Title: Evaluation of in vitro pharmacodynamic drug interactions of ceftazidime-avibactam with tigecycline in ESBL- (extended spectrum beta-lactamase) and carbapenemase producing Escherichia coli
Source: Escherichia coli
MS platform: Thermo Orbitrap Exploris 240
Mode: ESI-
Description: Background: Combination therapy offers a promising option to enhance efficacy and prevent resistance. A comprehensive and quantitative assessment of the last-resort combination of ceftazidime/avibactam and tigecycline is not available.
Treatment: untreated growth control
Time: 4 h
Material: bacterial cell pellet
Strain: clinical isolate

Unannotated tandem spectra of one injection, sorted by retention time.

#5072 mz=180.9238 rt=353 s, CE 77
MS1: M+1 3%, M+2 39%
pic 180.9234 intensité 108
pic 90.0626 intensité 69
pic 87.1189 intensité 73
pic 83.0252 intensité 1000
pic 62.0341 intensité 76
pic 41.0146 intensité 151

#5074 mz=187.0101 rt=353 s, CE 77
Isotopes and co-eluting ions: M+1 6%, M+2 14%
pic 173.7232 intensité 287
pic 166.5158 intensité 282
pic 159.0156 intensité 634
pic 147.7856 intensité 288
pic 126.2938 intensité 308
pic 69.6040 intensité 322
pic 59.0141 intensité 1000
pic 44.9984 intensité 284

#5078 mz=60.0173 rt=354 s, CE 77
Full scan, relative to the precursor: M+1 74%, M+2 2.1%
pic 60.0173 intensité 1000

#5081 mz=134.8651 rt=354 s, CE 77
pic 134.8656 intensité 1000
pic 104.0575 intensité 10

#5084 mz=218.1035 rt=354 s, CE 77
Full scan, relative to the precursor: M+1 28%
pic 218.1021 intensité 174
pic 146.0824 intensité 948
pic 115.9145 intensité 135
pic 88.0406 intensité 1000
pic 71.0505 intensité 325
pic 59.0138 intensité 347

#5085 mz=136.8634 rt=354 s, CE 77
pic 136.8629 intensité 1000
pic 100.1140 intensité 33
pic 94.9574 intensité 35
pic 46.0015 intensité 48

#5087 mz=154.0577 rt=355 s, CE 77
pic 154.0582 intensité 41
pic 47.9995 intensité 1000

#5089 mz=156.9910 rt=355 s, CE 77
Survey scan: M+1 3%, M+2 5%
pic 112.9227 intensité 51
pic 59.0138 intensité 1000
pic 46.9594 intensité 57

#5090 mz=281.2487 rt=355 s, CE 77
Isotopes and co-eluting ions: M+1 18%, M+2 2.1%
pic 281.2487 intensité 1000
pic 114.6179 intensité 52

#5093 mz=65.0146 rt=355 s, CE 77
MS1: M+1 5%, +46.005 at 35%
pic 65.0146 intensité 1000
pic 42.9774 intensité 54

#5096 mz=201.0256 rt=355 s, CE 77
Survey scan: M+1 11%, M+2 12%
pic 201.0261 intensité 88
pic 157.0359 intensité 75
pic 59.0139 intensité 1000

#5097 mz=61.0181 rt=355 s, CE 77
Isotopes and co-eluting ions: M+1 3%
pic 61.0181 intensité 1000

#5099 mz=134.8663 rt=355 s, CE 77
pic 134.8655 intensité 1000
pic 122.1843 intensité 11
pic 97.4119 intensité 11
pic 86.1523 intensité 11
pic 72.6462 intensité 10

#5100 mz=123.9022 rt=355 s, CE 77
pic 123.9023 intensité 1000
pic 114.2932 intensité 48
pic 85.2367 intensité 42
pic 70.6300 intensité 47
pic 63.5401 intensité 39
pic 49.7499 intensité 43

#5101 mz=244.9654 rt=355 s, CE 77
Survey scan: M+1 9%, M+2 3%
pic 173.1540 intensité 100
pic 126.0905 intensité 126
pic 115.5174 intensité 99
pic 59.0140 intensité 1000

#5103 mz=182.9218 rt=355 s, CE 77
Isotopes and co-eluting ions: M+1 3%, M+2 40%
pic 182.9215 intensité 152
pic 83.0252 intensité 1000
pic 63.9788 intensité 98
pic 59.0140 intensité 109

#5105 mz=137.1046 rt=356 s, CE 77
pic 137.1047 intensité 1000
pic 137.0824 intensité 7
pic 137.0778 intensité 5
pic 137.0368 intensité 5
pic 136.8630 intensité 150

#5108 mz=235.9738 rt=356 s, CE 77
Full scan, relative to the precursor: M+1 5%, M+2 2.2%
pic 192.1167 intensité 104
pic 61.9683 intensité 65
pic 60.9988 intensité 61
pic 59.0139 intensité 1000
pic 58.9385 intensité 66

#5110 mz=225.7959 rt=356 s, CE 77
pic 127.8978 intensité 281
pic 125.9000 intensité 1000
pic 123.9023 intensité 269
pic 67.0449 intensité 111

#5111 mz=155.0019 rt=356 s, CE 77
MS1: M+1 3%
pic 110.0146 intensité 906
pic 98.9651 intensité 1000

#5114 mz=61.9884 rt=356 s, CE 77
pic 61.9885 intensité 1000
pic 45.9935 intensité 71

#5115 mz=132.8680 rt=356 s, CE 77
pic 132.8681 intensité 1000
pic 120.7571 intensité 11
pic 87.2235 intensité 12
pic 59.4969 intensité 12
pic 58.9920 intensité 12
pic 43.4369 intensité 11

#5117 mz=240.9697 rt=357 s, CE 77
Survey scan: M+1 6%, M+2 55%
pic 59.0139 intensité 1000

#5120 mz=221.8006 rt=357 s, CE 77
pic 221.8004 intensité 94
pic 204.8821 intensité 60
pic 123.9022 intensité 1000

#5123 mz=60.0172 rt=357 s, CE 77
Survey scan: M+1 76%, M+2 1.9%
pic 60.0173 intensité 1000

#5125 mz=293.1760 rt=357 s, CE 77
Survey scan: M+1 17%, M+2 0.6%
pic 236.1053 intensité 678
pic 221.1548 intensité 1000
pic 220.1469 intensité 573
pic 218.0959 intensité 53
pic 192.1168 intensité 83
pic 71.0139 intensité 61

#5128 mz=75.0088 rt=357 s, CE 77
pic 75.0090 intensité 1000
pic 63.6004 intensité 184
pic 54.2639 intensité 159
pic 46.5683 intensité 173

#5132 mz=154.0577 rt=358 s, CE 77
pic 154.0577 intensité 50
pic 47.9995 intensité 1000

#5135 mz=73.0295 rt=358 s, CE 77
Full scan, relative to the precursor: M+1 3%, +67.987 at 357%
pic 73.0296 intensité 1000
pic 62.3246 intensité 70

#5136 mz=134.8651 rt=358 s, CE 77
pic 134.8655 intensité 1000
pic 41.5895 intensité 11

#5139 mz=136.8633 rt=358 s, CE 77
pic 136.8630 intensité 1000
pic 88.0806 intensité 37

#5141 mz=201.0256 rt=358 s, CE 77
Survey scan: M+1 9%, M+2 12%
pic 201.0248 intensité 90
pic 157.0360 intensité 69
pic 59.0139 intensité 1000

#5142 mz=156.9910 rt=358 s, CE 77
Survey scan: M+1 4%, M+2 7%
pic 131.4995 intensité 61
pic 116.7415 intensité 56
pic 112.9222 intensité 74
pic 72.4831 intensité 57
pic 62.4331 intensité 55
pic 59.0139 intensité 1000

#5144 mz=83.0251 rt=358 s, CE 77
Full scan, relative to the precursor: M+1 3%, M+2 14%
pic 83.0252 intensité 1000
pic 41.0146 intensité 442

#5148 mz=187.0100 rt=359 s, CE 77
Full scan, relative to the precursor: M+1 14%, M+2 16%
pic 172.1069 intensité 346
pic 159.0153 intensité 470
pic 86.8696 intensité 360
pic 59.0140 intensité 1000
pic 44.9984 intensité 564

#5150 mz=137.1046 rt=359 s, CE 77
pic 137.1321 intensité 9
pic 137.1047 intensité 1000
pic 137.0360 intensité 6
pic 136.8631 intensité 165

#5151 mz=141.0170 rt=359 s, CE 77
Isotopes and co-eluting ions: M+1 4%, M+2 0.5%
pic 59.0139 intensité 1000

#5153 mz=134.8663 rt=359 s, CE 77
pic 134.8656 intensité 1000
pic 74.6809 intensité 12
pic 60.3024 intensité 10
pic 60.0053 intensité 12
pic 59.4335 intensité 10
pic 41.9780 intensité 13

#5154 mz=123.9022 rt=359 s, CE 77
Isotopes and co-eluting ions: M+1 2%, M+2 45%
pic 123.9023 intensité 1000
pic 99.4035 intensité 44
pic 82.4957 intensité 48

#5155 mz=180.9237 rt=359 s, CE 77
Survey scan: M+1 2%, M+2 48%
pic 180.9229 intensité 178
pic 83.0489 intensité 93
pic 83.0251 intensité 1000
pic 56.0148 intensité 87
pic 41.0145 intensité 122

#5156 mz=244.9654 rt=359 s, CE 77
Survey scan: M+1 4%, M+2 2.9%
pic 78.1644 intensité 96
pic 63.6411 intensité 99
pic 59.0138 intensité 1000

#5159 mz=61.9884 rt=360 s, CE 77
pic 61.9885 intensité 1000
pic 45.9935 intensité 68

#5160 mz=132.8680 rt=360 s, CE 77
pic 132.8680 intensité 1000
pic 77.3119 intensité 12
pic 73.6989 intensité 10

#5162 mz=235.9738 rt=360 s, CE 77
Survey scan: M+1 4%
pic 192.1156 intensité 83
pic 105.4361 intensité 67
pic 59.0139 intensité 1000
pic 50.2712 intensité 65

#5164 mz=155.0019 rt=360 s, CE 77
pic 82.2101 intensité 924
pic 79.1123 intensité 857
pic 76.7395 intensité 914
pic 55.8580 intensité 970
pic 44.1570 intensité 1000

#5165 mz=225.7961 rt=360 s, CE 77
pic 225.7973 intensité 159
pic 127.8978 intensité 240
pic 125.9000 intensité 1000
pic 123.9028 intensité 158

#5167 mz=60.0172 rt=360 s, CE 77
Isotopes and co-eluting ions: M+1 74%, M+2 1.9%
pic 60.0173 intensité 1000

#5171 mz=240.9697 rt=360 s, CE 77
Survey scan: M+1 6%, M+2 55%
pic 90.3402 intensité 47
pic 66.4742 intensité 46
pic 59.7986 intensité 41
pic 59.0139 intensité 1000

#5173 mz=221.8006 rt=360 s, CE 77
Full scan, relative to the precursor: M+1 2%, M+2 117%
pic 221.8008 intensité 87
pic 164.1127 intensité 51
pic 123.9021 intensité 1000
pic 108.9212 intensité 60

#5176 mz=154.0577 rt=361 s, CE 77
pic 154.0578 intensité 54
pic 47.9995 intensité 1000

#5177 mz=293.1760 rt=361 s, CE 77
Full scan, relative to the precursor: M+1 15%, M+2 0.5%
pic 236.1059 intensité 642
pic 221.1547 intensité 1000
pic 220.1470 intensité 563
pic 193.1596 intensité 88
pic 192.1155 intensité 56
pic 71.0142 intensité 60

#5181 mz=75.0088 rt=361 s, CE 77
pic 75.0090 intensité 1000
pic 50.6863 intensité 257

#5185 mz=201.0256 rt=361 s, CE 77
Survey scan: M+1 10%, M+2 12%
pic 201.0259 intensité 90
pic 157.0361 intensité 76
pic 59.0139 intensité 1000

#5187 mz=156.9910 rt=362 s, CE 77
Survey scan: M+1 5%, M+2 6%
pic 59.0139 intensité 1000

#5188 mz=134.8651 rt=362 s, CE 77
pic 134.8655 intensité 1000
pic 119.9837 intensité 11
pic 115.3237 intensité 11
pic 108.2086 intensité 12
pic 95.2488 intensité 11
pic 77.1273 intensité 11
pic 73.7342 intensité 12
pic 64.5712 intensité 10
pic 54.5258 intensité 11

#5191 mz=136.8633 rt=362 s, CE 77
pic 136.8630 intensité 1000
pic 122.8714 intensité 27
pic 84.0966 intensité 29

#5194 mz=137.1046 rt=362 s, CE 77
pic 137.1047 intensité 1000
pic 106.0280 intensité 7
pic 94.9804 intensité 9
pic 93.0346 intensité 14
pic 86.0500 intensité 6

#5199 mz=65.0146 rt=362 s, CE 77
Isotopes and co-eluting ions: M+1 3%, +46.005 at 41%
pic 65.0146 intensité 1000
pic 57.9855 intensité 61

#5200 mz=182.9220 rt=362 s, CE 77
pic 182.9219 intensité 202
pic 139.7782 intensité 96
pic 134.2904 intensité 85
pic 116.3816 intensité 98
pic 99.8927 intensité 101
pic 83.0252 intensité 1000
pic 72.3000 intensité 97
pic 56.2030 intensité 105
pic 47.6368 intensité 87

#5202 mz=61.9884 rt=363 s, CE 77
pic 61.9884 intensité 1000
pic 45.9935 intensité 62
